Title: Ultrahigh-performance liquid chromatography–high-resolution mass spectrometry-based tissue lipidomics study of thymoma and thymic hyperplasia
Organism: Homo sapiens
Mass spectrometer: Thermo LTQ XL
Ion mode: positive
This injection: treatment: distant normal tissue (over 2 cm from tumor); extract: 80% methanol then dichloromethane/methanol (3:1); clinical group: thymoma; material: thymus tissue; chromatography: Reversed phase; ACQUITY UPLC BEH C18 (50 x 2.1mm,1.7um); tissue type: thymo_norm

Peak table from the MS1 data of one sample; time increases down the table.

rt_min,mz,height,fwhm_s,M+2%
16.74,198.680,1.1e4,7,-
16.74,957.864,9.7e3,7,-
16.74,231.116,8.4e3,29,-
16.74,794.743,7.6e3,11,-
16.74,916.792,6.5e3,9,-
16.74,432.236,4.6e3,22,-
16.74,190.768,4.5e3,7,-
16.74,616.636,3.7e3,28,-
16.74,167.154,3.1e3,15,-
16.74,275.277,3.0e3,21,-
16.75,899.760,3.2e4,7,28
16.75,196.782,2.1e4,6,-
16.75,872.608,9.5e3,5,-
16.75,198.683,6.1e3,7,-
16.75,982.877,4.8e3,6,-
16.77,198.677,9.8e3,10,-
16.77,121.120,7.5e3,8,-
16.77,121.119,6.0e3,7,-
16.79,304.299,4.1e3,14,-
16.80,103.122,1.3e4,17,-
16.80,198.670,6.4e3,9,-
16.80,172.133,5.3e3,13,-
16.80,826.694,4.2e3,4,-
16.80,176.106,3.7e3,8,-
16.80,890.776,2.9e3,7,-
16.80,120.065,2.7e3,9,-
16.82,102.757,4.6e4,7,-
16.82,144.065,5.4e3,11,-
16.82,681.480,4.9e3,11,-
16.82,955.770,4.2e3,6,-
16.82,352.247,3.9e3,8,-
16.82,228.989,3.7e3,10,-
16.82,416.371,3.5e3,9,-
16.83,105.648,1.5e4,6,-
16.83,929.753,1.3e4,6,20
16.83,804.777,1.1e4,7,-
16.83,121.119,7.9e3,15,-
16.83,945.726,6.8e3,10,-
16.83,105.759,5.5e3,4,-
16.83,925.833,4.6e3,6,-
